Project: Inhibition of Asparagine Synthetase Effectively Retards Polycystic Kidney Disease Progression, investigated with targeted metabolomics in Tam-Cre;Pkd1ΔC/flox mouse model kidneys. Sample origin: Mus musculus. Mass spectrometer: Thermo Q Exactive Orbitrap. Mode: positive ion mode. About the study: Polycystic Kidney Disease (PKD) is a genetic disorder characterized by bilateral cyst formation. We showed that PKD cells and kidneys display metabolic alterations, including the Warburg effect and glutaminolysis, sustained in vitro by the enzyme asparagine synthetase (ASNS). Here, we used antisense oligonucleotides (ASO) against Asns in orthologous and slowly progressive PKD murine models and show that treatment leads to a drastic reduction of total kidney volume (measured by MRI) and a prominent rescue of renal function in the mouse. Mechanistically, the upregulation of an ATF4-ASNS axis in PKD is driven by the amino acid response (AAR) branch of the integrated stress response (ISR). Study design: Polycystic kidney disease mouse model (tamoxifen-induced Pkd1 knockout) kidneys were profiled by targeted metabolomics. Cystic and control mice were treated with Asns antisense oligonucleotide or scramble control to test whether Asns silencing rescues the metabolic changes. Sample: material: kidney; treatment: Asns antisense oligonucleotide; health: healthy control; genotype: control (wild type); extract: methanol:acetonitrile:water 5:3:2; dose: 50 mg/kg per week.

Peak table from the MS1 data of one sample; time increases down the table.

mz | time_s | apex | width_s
184.961 | 250 | 1.5e5 | 22
261.491 | 250 | 8.5e4 | 8
306.892 | 250 | 8.3e4 | 6
217.003 | 251 | 1.2e5 | 9
78.500 | 251 | 1.1e5 | 2
206.938 | 251 | 8.6e4 | 4
89.011 | 251 | 2.0e5 | 3
171.993 | 251 | 1.7e6 | 3
105.520 | 251 | 6.4e5 | 2
220.936 | 251 | 9.0e4 | 5
77.999 | 251 | 1.7e6 | 1
68.993 | 251 | 1.5e6 | 3
302.896 | 251 | 1.2e5 | 14
92.504 | 251 | 9.1e4 | 2
116.524 | 252 | 4.9e5 | 5
96.961 | 252 | 1.5e5 | 11
155.987 | 252 | 1.2e5 | 4
100.510 | 252 | 1.4e6 | 3
90.507 | 252 | 1.3e6 | 4
176.972 | 252 | 1.2e6 | 1
144.982 | 252 | 8.6e5 | 1
276.897 | 252 | 6.0e5 | 23
112.520 | 252 | 3.5e5 | 5
182.991 | 252 | 1.2e5 | 12
182.980 | 252 | 1.2e5 | 4
182.981 | 252 | 1.2e5 | 2
201.976 | 252 | 9.3e4 | 3
120.526 | 252 | 8.9e4 | 9
77.999 | 253 | 1.7e6 | 2
72.937 | 254 | 1.1e5 | 6
186.993 | 254 | 1.9e5 | 3
154.994 | 254 | 1.3e5 | 2
109.515 | 254 | 1.2e5 | 5
143.959 | 255 | 1.8e5 | 11
182.980 | 255 | 1.0e5 | 7
68.993 | 255 | 1.4e6 | 4
184.986 | 255 | 1.3e6 | 3
100.014 | 255 | 2.8e5 | 4
88.509 | 256 | 1.8e6 | 5
110.519 | 256 | 5.4e5 | 4
117.028 | 256 | 1.2e5 | 1
68.993 | 257 | 1.1e6 | 3
101.012 | 257 | 1.2e5 | 3
112.520 | 257 | 2.4e5 | 6
85.076 | 257 | 8.6e4 | 1
118.528 | 257 | 2.1e6 | 4
90.009 | 257 | 1.9e6 | 3
90.507 | 257 | 8.8e5 | 3
186.956 | 258 | 1.6e6 | 4
100.510 | 258 | 1.3e6 | 2
108.518 | 258 | 1.8e5 | 2
117.028 | 258 | 1.1e5 | 2
98.510 | 258 | 3.8e5 | 8
113.961 | 258 | 8.9e4 | 9
131.974 | 258 | 2.3e6 | 19
109.524 | 258 | 2.0e5 | 8
90.507 | 259 | 8.1e5 | 8
162.998 | 259 | 1.3e5 | 23
83.536 | 259 | 8.8e4 | 4
107.020 | 260 | 3.1e5 | 10
117.028 | 260 | 1.2e5 | 2
184.986 | 260 | 1.1e6 | 6
171.993 | 260 | 1.0e6 | 17
98.016 | 260 | 1.8e5 | 4
105.520 | 261 | 5.2e5 | 6
109.023 | 261 | 1.5e6 | 8
176.972 | 261 | 8.1e5 | 5
112.520 | 262 | 1.5e5 | 3
101.012 | 262 | 1.0e5 | 2
68.993 | 262 | 9.9e5 | 2
78.999 | 263 | 1.2e5 | 3
101.012 | 263 | 1.2e5 | 3
118.528 | 263 | 1.8e6 | 5
158.003 | 264 | 6.7e5 | 6
116.962 | 264 | 8.3e4 | 32
186.956 | 265 | 1.2e6 | 5
107.020 | 265 | 3.2e5 | 5
68.993 | 265 | 9.2e5 | 3
158.003 | 265 | 5.7e5 | 2
90.507 | 265 | 6.1e5 | 2
98.510 | 265 | 3.3e5 | 4
156.991 | 265 | 3.0e5 | 1
118.528 | 266 | 1.7e6 | 4
176.972 | 266 | 7.6e5 | 4
90.507 | 266 | 6.7e5 | 2
98.016 | 266 | 1.3e5 | 2
156.991 | 266 | 3.1e5 | 1
117.028 | 266 | 9.9e4 | 12
105.520 | 267 | 4.3e5 | 3
184.986 | 267 | 7.8e5 | 2
112.520 | 267 | 1.5e5 | 5
119.029 | 267 | 1.4e5 | 3
158.003 | 267 | 5.9e5 | 15
107.020 | 267 | 2.5e5 | 5
112.018 | 267 | 1.3e6 | 1
90.507 | 268 | 7.3e5 | 3
113.029 | 268 | 1.3e5 | 4
112.520 | 268 | 1.1e5 | 4
97.515 | 268 | 2.3e6 | 3
156.991 | 269 | 2.6e5 | 3
161.970 | 269 | 1.1e5 | 8
143.959 | 269 | 1.1e5 | 2
186.956 | 269 | 1.1e6 | 2
118.528 | 270 | 1.4e6 | 2
143.959 | 270 | 1.0e5 | 3
116.524 | 270 | 1.2e5 | 8
113.029 | 271 | 1.3e5 | 3
184.986 | 271 | 7.1e5 | 2
90.507 | 271 | 6.5e5 | 2
98.016 | 271 | 1.2e5 | 8
88.509 | 272 | 1.2e6 | 2
143.959 | 273 | 1.0e5 | 1
112.520 | 273 | 9.4e4 | 3
121.065 | 273 | 3.4e5 | 18
119.029 | 273 | 1.6e5 | 3
97.515 | 274 | 1.9e6 | 6
161.969 | 274 | 1.0e5 | 1
113.029 | 274 | 9.6e4 | 7
100.014 | 275 | 2.0e5 | 5
90.507 | 275 | 5.8e5 | 2
119.029 | 275 | 1.1e5 | 2
77.999 | 275 | 1.3e6 | 9
184.986 | 275 | 7.3e5 | 6
115.964 | 275 | 3.2e5 | 3
161.970 | 275 | 9.3e4 | 1
112.520 | 275 | 8.6e4 | 1
68.993 | 276 | 6.9e5 | 8
90.507 | 276 | 6.3e5 | 2
186.956 | 277 | 1.0e6 | 3
119.029 | 277 | 1.0e5 | 1
121.065 | 278 | 3.7e5 | 4
88.509 | 278 | 1.1e6 | 5
90.507 | 279 | 6.2e5 | 3
131.974 | 279 | 1.3e6 | 8
161.970 | 279 | 1.2e5 | 5
186.956 | 280 | 1.0e6 | 1
88.509 | 280 | 1.0e6 | 15
172.956 | 280 | 4.6e5 | 11
184.986 | 280 | 7.5e5 | 7
186.956 | 280 | 1.1e6 | 4
115.964 | 280 | 2.7e5 | 3
100.014 | 280 | 1.9e5 | 5
143.959 | 280 | 1.1e5 | 4
111.020 | 281 | 1.7e6 | 2
113.029 | 281 | 9.1e4 | 3
90.507 | 281 | 4.9e5 | 2
112.528 | 282 | 9.2e5 | 2
119.029 | 282 | 1.5e5 | 5
90.507 | 282 | 5.5e5 | 2
68.993 | 282 | 5.7e5 | 3
143.959 | 283 | 1.2e5 | 2
119.029 | 283 | 9.1e4 | 2
115.964 | 283 | 2.8e5 | 4
112.528 | 284 | 8.7e5 | 3
186.956 | 285 | 1.0e6 | 6
131.974 | 286 | 1.2e6 | 4
112.528 | 286 | 9.0e5 | 6
184.986 | 286 | 7.5e5 | 2
113.029 | 286 | 9.8e4 | 4
68.993 | 286 | 5.6e5 | 2
143.959 | 286 | 1.4e5 | 3
154.990 | 287 | 2.1e6 | 2
115.964 | 287 | 2.5e5 | 6
121.065 | 287 | 4.4e5 | 4
119.029 | 287 | 1.3e5 | 8
143.959 | 287 | 1.0e5 | 1
182.988 | 287 | 9.2e4 | 2
90.507 | 288 | 5.4e5 | 6
131.974 | 288 | 1.1e6 | 1
90.507 | 291 | 5.0e5 | 2
131.974 | 292 | 1.0e6 | 2
112.528 | 292 | 8.2e5 | 3
68.993 | 292 | 6.0e5 | 10
186.956 | 293 | 9.6e5 | 4
121.065 | 294 | 4.7e5 | 9
90.507 | 294 | 4.6e5 | 1
119.029 | 294 | 1.0e5 | 2
112.528 | 295 | 8.3e5 | 1
184.986 | 295 | 7.4e5 | 9
115.964 | 295 | 2.2e5 | 4
112.528 | 296 | 8.5e5 | 2
119.029 | 296 | 1.3e5 | 2
131.974 | 296 | 1.0e6 | 7
90.507 | 296 | 5.2e5 | 3
68.993 | 298 | 5.2e5 | 3
90.507 | 298 | 4.5e5 | 2
98.510 | 298 | 2.1e5 | 3
119.029 | 299 | 9.1e4 | 3
